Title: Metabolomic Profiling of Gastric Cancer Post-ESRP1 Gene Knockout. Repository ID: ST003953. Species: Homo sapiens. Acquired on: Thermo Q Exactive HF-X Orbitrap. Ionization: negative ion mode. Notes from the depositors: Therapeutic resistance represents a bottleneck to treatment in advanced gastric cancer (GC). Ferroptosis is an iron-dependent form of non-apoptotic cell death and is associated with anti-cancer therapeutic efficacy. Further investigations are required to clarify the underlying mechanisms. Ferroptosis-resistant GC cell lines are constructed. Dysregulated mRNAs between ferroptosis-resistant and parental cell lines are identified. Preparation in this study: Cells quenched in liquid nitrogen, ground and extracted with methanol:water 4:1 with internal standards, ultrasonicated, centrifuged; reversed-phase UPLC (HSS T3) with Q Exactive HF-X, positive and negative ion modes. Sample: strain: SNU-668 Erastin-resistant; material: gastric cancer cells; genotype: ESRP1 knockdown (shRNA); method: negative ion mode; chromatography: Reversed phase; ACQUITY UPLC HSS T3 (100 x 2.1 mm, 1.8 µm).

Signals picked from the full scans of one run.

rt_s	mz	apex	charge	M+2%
408	131.0703	2.8e5	-	-
408	199.0186	4.5e5	-	-
408	480.3084	3.0e5	-	-
410	132.8992	3.0e6	-	-
410	183.8338	1.2e6	-	-
410	146.9581	7.0e5	-	-
410	197.7585	5.4e5	-	-
410	180.9723	4.4e5	-	-
410	178.8434	3.0e5	-	-
410	145.9303	2.9e5	-	-
410	238.9313	2.9e5	-	-
410	140.8715	2.8e5	-	-
410	736.4900	3.9e5	-	-
410	171.0654	3.6e5	-	-
411	134.8642	2.4e6	-	-
411	197.7533	4.1e5	-	-
411	118.0499	2.8e5	-	-
411	465.3032	1.1e6	1	-
411	686.4750	4.7e5	-	-
411	163.8461	3.2e5	-	-
412	118.9354	2.9e5	-	-
412	146.9743	3.2e5	-	-
412	113.9879	3.2e5	-	-
413	130.9280	1.0e6	-	-
413	187.9775	4.7e5	-	-
413	788.5214	4.1e5	-	-
413	762.5060	6.7e5	1	-
413	197.8179	4.0e5	-	-
414	559.6005	3.0e5	-	-
414	534.5789	3.1e5	-	-
414	179.9458	3.6e5	-	-
414	178.8144	2.8e5	-	-
415	146.9719	7.3e5	-	-
415	158.9822	6.6e5	-	-
415	146.9706	5.2e5	-	-
415	98.9381	1.1e6	-	-
415	102.9309	7.7e5	-	-
415	129.0183	3.3e5	-	-
416	132.8668	3.1e6	-	-
416	117.9180	2.6e6	-	-
416	720.4964	2.0e6	1	22
416	734.5324	5.4e5	-	-
416	544.4492	5.4e5	-	-
416	299.8136	2.9e5	-	-
416	213.8887	2.9e5	-	-
417	131.9146	7.7e5	-	-
417	118.9259	7.6e5	-	-
417	115.9147	5.3e5	-	-
417	571.4677	4.3e5	-	-
417	99.0189	3.5e5	-	-
417	819.5152	5.2e5	-	-
418	115.8962	1.3e6	-	-
418	764.5229	1.0e6	1	-
418	115.9244	5.3e5	-	-
418	136.8620	1.2e6	-	-
418	115.8977	1.1e6	-	-
418	738.5067	6.0e5	-	-
418	772.5267	3.5e5	-	-
418	178.8434	3.0e5	-	-
419	746.5123	2.3e6	1	-
419	100.9249	1.2e6	-	-
419	831.4895	3.6e5	-	-
419	323.8104	3.0e5	-	-
420	132.8992	2.8e6	-	-
420	158.9670	6.6e5	-	-
421	115.9148	4.5e5	-	-
421	138.0187	2.9e5	-	-
421	486.6766	2.9e5	-	-
421	115.9240	5.0e5	-	-
421	592.5378	2.9e5	-	-
421	142.0500	2.9e5	-	-
422	92.9110	5.3e5	-	-
422	547.6209	2.8e5	-	-
422	714.5068	1.7e6	1	-
423	132.8669	2.8e6	-	-
423	382.7938	3.4e5	-	-
423	146.9738	3.4e5	-	-
423	330.8703	3.1e5	-	-
423	688.4908	6.0e5	1	-
424	740.5228	6.0e5	1	-
424	191.8544	2.8e5	-	-
424	748.5274	1.6e6	1	-
424	139.0061	1.6e6	-	-
424	116.9510	3.2e5	-	-
425	134.8997	4.6e5	-	-
425	134.8986	4.2e5	-	-
425	164.0708	3.2e5	-	-
425	226.9625	2.8e5	-	-
425	161.9128	2.9e6	-	-
425	231.9313	3.2e5	-	-
425	146.9818	3.0e5	-	-
425	137.8909	2.4e6	-	-
425	136.8978	5.9e5	-	-
425	201.8583	4.2e5	-	-
425	178.8434	3.5e5	-	-
425	134.9267	3.1e5	-	-
426	722.5120	3.0e6	1	13
426	200.8583	1.6e6	-	-
426	159.0124	1.3e6	-	-
426	115.9432	1.2e6	-	-
426	138.8891	9.8e5	-	-
426	780.4688	4.8e5	-	-
426	171.8307	4.5e5	-	-
426	807.4881	3.8e5	-	-
426	575.5744	2.8e5	-	-
426	258.9006	1.4e6	-	-
426	158.9397	1.1e6	-	-
426	221.9023	4.3e5	-	-
427	169.8332	7.5e5	-	-
427	167.8359	6.2e5	-	-
427	150.8887	5.2e5	-	-
427	259.9006	4.1e5	-	-
427	423.7897	4.0e5	-	-
427	129.0183	3.0e5	-	-
427	158.9824	7.1e5	-	-
427	119.9228	5.4e5	-	-
427	379.8080	3.8e5	-	-
427	178.8144	2.8e5	-	-
428	243.9528	2.5e6	-	-
428	481.7479	4.0e5	-	-
428	99.0189	3.6e5	-	-
428	244.9529	3.6e5	-	-
428	414.7418	3.4e5	-	-
428	498.2264	3.2e5	-	-
428	146.9209	3.0e5	-	-
428	133.9226	2.2e6	-	-
428	142.9280	4.6e5	-	-
428	180.9723	3.5e5	-	-
428	238.9312	2.9e5	-	-
429	572.4805	1.4e6	1	36
429	336.8155	1.4e6	-	-
429	599.4993	1.0e6	1	-
429	351.7811	6.2e5	-	-
429	239.8579	5.4e5	-	-
429	365.8312	4.7e5	-	-
429	140.8716	3.6e5	-	-
429	347.8602	5.0e5	-	-
429	98.9480	4.3e5	-	-
429	286.8613	3.5e5	-	-
430	128.9586	2.6e6	-	-
430	204.9240	1.9e6	-	-
430	146.9339	1.5e6	-	-
430	145.9227	8.3e5	-	-
430	179.8916	8.1e5	-	-
430	145.9488	7.8e5	-	-
430	90.9865	4.7e5	-	-
430	289.9020	4.5e5	-	-
430	230.8995	3.7e5	-	-
430	280.8264	2.8e5	-	-
430	237.8609	1.4e6	-	-
430	96.9590	1.3e6	-	-
430	180.8412	3.4e5	-	-
431	429.7074	7.7e5	-	-
431	231.9431	9.1e5	-	-
431	119.9712	5.5e5	-	-
431	315.7877	5.0e5	-	-
431	187.9337	4.8e5	-	-
431	94.9416	3.8e5	-	-
431	648.5722	3.1e5	-	-
431	539.7065	2.9e5	-	-
432	119.9213	6.4e5	-	-
432	672.4959	3.6e5	-	-
432	262.8831	9.6e5	-	-
432	340.8095	6.0e5	-	-
432	355.7750	5.7e5	-	-
432	561.5980	5.0e5	-	-
432	324.8355	4.8e5	-	-
432	543.6269	4.1e5	-	-
432	421.7925	3.9e5	-	-
432	115.9147	3.5e5	-	-
432	483.6715	3.1e5	-	-
432	263.8639	3.1e5	-	-
432	405.8186	3.0e5	-	-
432	302.8351	2.8e5	-	-
432	173.9254	2.8e5	-	-
433	130.9912	2.6e6	-	-
433	338.8124	1.6e6	-	-
433	206.9210	6.7e5	-	-
433	380.7970	6.1e5	-	-
433	766.5389	5.8e5	-	-
433	328.7562	5.7e5	-	-
433	356.7836	4.3e5	-	-
433	438.7553	4.0e5	-	-
433	437.7662	3.8e5	-	-
433	444.0862	3.7e5	-	-
433	479.7507	3.6e5	-	-
433	586.6200	3.5e5	-	-
433	427.7103	8.6e5	-	-
433	126.9213	7.1e5	-	-
433	460.6471	6.3e5	-	-
433	277.8744	5.0e5	-	-
433	303.8512	4.8e5	-	-
433	247.8898	4.6e5	-	-
433	384.7177	3.6e5	-	-
433	330.7532	3.5e5	-	-
433	232.9076	3.4e5	-	-
433	413.7334	3.4e5	-	-
433	510.6901	3.3e5	-	-
433	352.7619	2.8e5	-	-
434	295.8196	2.6e6	-	-
434	293.8228	2.2e6	-	-
434	297.8166	1.3e6	-	-
434	322.8385	1.2e6	-	-
434	528.6615	6.5e5	-	-
434	264.8801	6.4e5	-	-
434	276.8323	5.0e5	-	-
434	518.6050	4.1e5	-	-
434	82.9568	3.4e5	-	-
434	488.6739	3.2e5	-	-
434	179.9019	1.9e6	-	-
434	320.8415	1.3e6	-	-
434	353.7783	1.2e6	-	-
434	443.6844	9.0e5	-	-
434	412.7448	7.6e5	-	-
434	278.8295	7.3e5	-	-
434	394.7737	6.8e5	-	-
434	402.6885	6.5e5	-	-
434	245.8929	6.1e5	-	-
434	305.8484	6.0e5	-	-
434	321.8228	5.6e5	-	-
434	512.6874	5.4e5	-	-
434	340.7359	5.3e5	-	-
434	514.6845	5.2e5	-	-
434	398.7679	4.9e5	-	-
434	248.9215	4.8e5	-	-
434	228.9024	4.6e5	-	-
434	458.6498	4.4e5	-	-
434	489.6629	4.3e5	-	-
434	349.8573	4.2e5	-	-
434	478.6181	4.2e5	-	-
434	592.5380	3.9e5	-	-
434	386.7147	3.8e5	-	-
434	414.7421	3.8e5	-	-
434	603.5830	3.7e5	-	-
434	545.6240	3.6e5	-	-
434	442.0893	3.6e5	-	-
434	602.5940	3.3e5	-	-
434	288.8582	3.2e5	-	-
434	337.7965	3.1e5	-	-
434	646.5758	2.8e5	-	-
434	222.8678	2.8e5	-	-
435	268.8009	3.1e6	-	-
435	150.8857	3.0e6	-	-
435	148.9693	1.9e6	-	-
435	210.8418	1.4e6	-	-
435	396.7708	9.3e5	-	-
435	344.7302	8.8e5	-	-
435	160.9146	8.1e5	-	-
435	454.7293	7.5e5	-	-
435	501.6427	7.0e5	-	-
435	485.6687	6.7e5	-	-
435	170.9434	5.9e5	-	-
435	452.7322	5.6e5	-	-
435	379.7807	4.9e5	-	-
435	462.6441	4.8e5	-	-
435	536.5764	4.4e5	-	-
435	411.7365	4.4e5	-	-
435	619.5564	4.0e5	-	-
435	588.6169	4.0e5	-	-
435	637.5277	3.6e5	-	-
435	594.5349	3.4e5	-	-
435	617.5595	3.3e5	-	-
435	555.6804	3.2e5	-	-
435	520.6022	3.1e5	-	-
435	389.7206	2.9e5	-	-
435	311.7937	3.2e6	-	-
435	286.7719	1.9e6	-	-
435	146.9986	1.9e6	-	-
435	300.7487	1.8e6	-	-
435	313.7908	1.7e6	-	-
435	235.8639	1.6e6	-	-
435	253.8351	1.5e6	-	-
435	147.9621	1.2e6	-	-
435	342.7331	1.2e6	-	-
435	371.7491	1.1e6	-	-
435	212.8388	8.3e5	-	-
435	360.7043	7.9e5	-	-
435	367.7548	7.6e5	-	-
435	288.7690	7.3e5	-	-
435	470.7030	7.2e5	-	-
435	294.8035	7.1e5	-	-
435	503.6398	7.1e5	-	-
435	425.7134	7.0e5	-	-
435	272.7949	6.9e5	-	-
435	218.8736	6.0e5	-	-
435	559.6011	5.8e5	-	-
435	472.7002	5.3e5	-	-
435	517.6166	5.2e5	-	-
435	404.6857	4.7e5	-	-
435	456.7262	4.7e5	-	-
435	410.7476	4.7e5	-	-
435	346.7272	4.6e5	-	-
435	181.8990	4.3e5	-	-
435	324.7621	4.1e5	-	-
435	217.9007	4.1e5	-	-
435	447.6786	3.9e5	-	-
435	191.8544	3.8e5	-	-
435	547.6210	3.7e5	-	-
435	82.9852	3.4e5	-	-
435	214.8795	3.4e5	-	-
435	215.8680	3.3e5	-	-
435	409.7394	3.1e5	-	-
435	653.5021	3.0e5	-	-
435	471.6918	3.0e5	-	-
435	182.9879	2.9e5	-	-
435	177.9049	3.0e6	-	-
435	152.8828	2.8e6	-	-
435	266.8038	2.0e6	-	-
435	270.7979	1.9e6	-	-
435	327.7676	1.9e6	-	-
435	216.9336	1.2e6	-	-
435	220.8707	8.9e5	-	-
435	459.6583	6.7e5	-	-
435	534.5793	6.5e5	-	-
435	487.6657	6.1e5	-	-
435	400.6913	5.8e5	-	-
435	416.6655	5.5e5	-	-
435	378.7998	5.3e5	-	-
435	195.7616	4.6e5	-	-
435	431.7045	4.6e5	-	-
435	292.8064	4.5e5	-	-
435	468.7058	4.4e5	-	-
435	505.6369	4.2e5	-	-
435	593.5466	4.1e5	-	-
435	499.6455	3.9e5	-	-
435	621.5534	3.7e5	-	-
435	608.5119	3.7e5	-	-
435	610.5088	3.6e5	-	-
435	516.6081	3.4e5	-	-
435	304.8323	3.4e5	-	-
435	497.7219	3.0e5	-	-
435	377.7837	3.0e5	-	-
435	579.5696	3.0e5	-	-
436	284.7748	2.9e6	-	-
436	309.7966	2.3e6	-	-
436	369.7519	1.5e6	-	-
436	226.8159	1.4e6	-	-
436	251.8380	1.4e6	-	-
436	146.9581	9.3e5	-	-
436	530.6584	6.4e5	-	-
436	326.7593	6.4e5	-	-
436	162.9121	6.1e5	-	-
436	280.8539	6.0e5	-	-
436	383.7287	5.7e5	-	-
436	492.5948	5.0e5	-	-
436	243.8990	4.6e5	-	-
436	575.5749	4.0e5	-	-
436	635.5301	4.0e5	-	-
436	532.5822	3.9e5	-	-
436	563.5950	3.8e5	-	-
436	82.9846	3.4e5	-	-
436	163.8963	3.1e6	-	-
436	282.7777	1.9e6	-	-
436	385.7260	9.8e5	-	-
436	193.8789	8.7e5	-	-
436	387.7231	8.3e5	-	-
436	418.6627	6.4e5	-	-
436	476.6207	6.0e5	-	-
436	170.8540	5.4e5	-	-
436	519.6134	5.0e5	-	-
436	218.9307	4.8e5	-	-
436	420.6597	4.7e5	-	-
436	234.8476	4.6e5	-	-
436	356.7098	4.3e5	-	-
436	544.6354	4.2e5	-	-
436	490.5978	4.0e5	-	-
436	398.6944	3.6e5	-	-
436	484.6797	3.1e5	-	-
436	120.9431	2.9e5	-	-
437	118.9297	2.8e6	-	-
437	165.8936	2.0e6	-	-
437	325.7705	1.4e6	-	-
437	120.9267	1.1e6	-	-
437	166.8598	1.1e6	-	-
437	445.6815	8.6e5	-	-
437	434.6365	5.4e5	-	-
437	374.6809	5.4e5	-	-
437	474.6238	5.1e5	-	-
437	244.7873	5.1e5	-	-
437	401.6997	5.0e5	-	-
437	310.7775	4.4e5	-	-
437	550.5532	4.2e5	-	-
437	441.6868	4.0e5	-	-
437	552.5505	3.3e5	-	-
437	633.5333	3.1e5	-	-
437	436.6337	2.8e5	-	-
437	302.7457	1.4e6	-	-
437	224.8188	1.1e6	-	-
437	298.7515	1.0e6	-	-
437	358.7071	9.8e5	-	-
437	228.8131	7.5e5	-	-
437	259.9269	6.7e5	-	-
437	461.6553	6.7e5	-	-
437	316.7224	5.7e5	-	-
437	255.8322	5.5e5	-	-
437	94.9067	5.0e5	-	-
437	240.7928	4.6e5	-	-
437	341.7443	4.5e5	-	-
437	432.6393	4.5e5	-	-
437	318.7199	4.2e5	-	-
